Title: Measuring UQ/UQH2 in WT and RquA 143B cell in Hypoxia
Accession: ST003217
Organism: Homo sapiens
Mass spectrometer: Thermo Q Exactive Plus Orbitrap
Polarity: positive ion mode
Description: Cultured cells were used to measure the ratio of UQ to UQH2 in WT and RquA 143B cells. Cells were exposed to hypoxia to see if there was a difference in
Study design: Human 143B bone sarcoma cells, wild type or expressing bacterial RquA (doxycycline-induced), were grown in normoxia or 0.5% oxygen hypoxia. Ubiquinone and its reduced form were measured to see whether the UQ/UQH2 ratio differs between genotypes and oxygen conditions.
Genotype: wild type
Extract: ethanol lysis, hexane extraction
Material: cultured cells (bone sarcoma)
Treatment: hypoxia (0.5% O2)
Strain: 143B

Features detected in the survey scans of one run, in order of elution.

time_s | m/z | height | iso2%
507 | 602.619 | 4.0e4 | -
507 | 881.761 | 3.9e4 | -
507 | 616.640 | 1.2e5 | -
507 | 824.553 | 5.5e4 | -
508 | 800.561 | 3.8e4 | -
508 | 770.619 | 1.1e5 | -
509 | 822.627 | 5.4e4 | -
509 | 771.602 | 4.2e4 | -
509 | 824.525 | 4.9e4 | -
510 | 770.594 | 9.8e4 | -
510 | 800.541 | 3.8e4 | -
510 | 800.562 | 3.9e4 | -
512 | 771.624 | 4.9e4 | -
512 | 722.489 | 4.3e4 | -
513 | 893.703 | 6.2e4 | -
513 | 919.712 | 4.5e4 | -
513 | 943.709 | 3.8e4 | -
513 | 824.526 | 6.6e4 | -
513 | 799.518 | 4.5e4 | -
514 | 770.594 | 9.9e4 | -
515 | 824.551 | 5.6e4 | -
516 | 824.527 | 6.8e4 | -
516 | 602.618 | 4.7e4 | -
516 | 618.625 | 4.6e4 | -
516 | 616.641 | 1.1e5 | -
516 | 770.619 | 1.0e5 | -
516 | 812.638 | 9.2e4 | -
516 | 800.562 | 4.2e4 | -
517 | 799.544 | 4.3e4 | -
517 | 824.553 | 6.3e4 | -
518 | 771.602 | 4.2e4 | -
520 | 770.619 | 1.0e5 | -
521 | 812.640 | 8.5e4 | -
521 | 602.616 | 4.5e4 | -
521 | 722.511 | 4.5e4 | -
521 | 822.653 | 6.1e4 | -
522 | 812.614 | 8.2e4 | -
522 | 771.626 | 5.0e4 | -
522 | 618.624 | 3.9e4 | -
523 | 800.537 | 4.7e4 | -
524 | 770.595 | 9.7e4 | -
524 | 774.867 | 4.7e4 | -
525 | 852.580 | 4.0e4 | -
526 | 923.749 | 3.8e4 | -
527 | 799.547 | 3.9e4 | -
527 | 824.553 | 5.1e4 | -
529 | 771.625 | 3.9e4 | -
529 | 824.528 | 6.5e4 | -
529 | 822.627 | 5.2e4 | -
529 | 812.614 | 7.8e4 | -
529 | 797.628 | 6.8e4 | -
530 | 770.596 | 9.1e4 | -
530 | 767.572 | 5.3e4 | -
530 | 800.538 | 4.0e4 | -
530 | 812.640 | 8.6e4 | -
530 | 722.491 | 4.3e4 | -
531 | 790.889 | 4.2e4 | -
532 | 812.615 | 8.0e4 | -
532 | 824.554 | 5.8e4 | -
532 | 800.562 | 4.4e4 | -
532 | 770.622 | 9.2e4 | -
532 | 824.531 | 6.0e4 | -
533 | 789.895 | 1.3e5 | -
533 | 748.525 | 4.7e4 | -
534 | 770.596 | 9.7e4 | -
534 | 824.530 | 6.6e4 | -
534 | 800.541 | 5.1e4 | -
534 | 799.546 | 4.7e4 | -
534 | 852.577 | 4.3e4 | -
535 | 770.623 | 1.0e5 | -
535 | 797.631 | 5.6e4 | -
535 | 800.562 | 4.4e4 | -
536 | 812.615 | 7.6e4 | -
537 | 638.628 | 4.4e4 | -
539 | 824.555 | 5.4e4 | -
539 | 616.628 | 1.1e5 | -
539 | 919.720 | 4.2e4 | -
539 | 812.614 | 8.2e4 | -
540 | 770.597 | 8.5e4 | -
542 | 770.623 | 9.9e4 | -
542 | 748.525 | 6.5e4 | -
542 | 629.615 | 6.2e4 | -
542 | 797.630 | 5.7e4 | -
542 | 799.524 | 5.0e4 | -
542 | 602.618 | 4.9e4 | -
542 | 638.631 | 4.1e4 | -
542 | 812.614 | 7.8e4 | -
542 | 770.598 | 9.6e4 | -
542 | 824.555 | 6.9e4 | -
542 | 800.563 | 4.1e4 | -
542 | 616.628 | 1.1e5 | -
542 | 812.640 | 8.7e4 | -
543 | 824.532 | 6.2e4 | -
545 | 616.641 | 9.9e4 | -
545 | 800.539 | 4.8e4 | -
546 | 824.555 | 5.0e4 | -
548 | 800.540 | 3.9e4 | -
549 | 796.623 | 1.2e5 | -
549 | 812.615 | 7.3e4 | -
549 | 800.560 | 4.3e4 | -
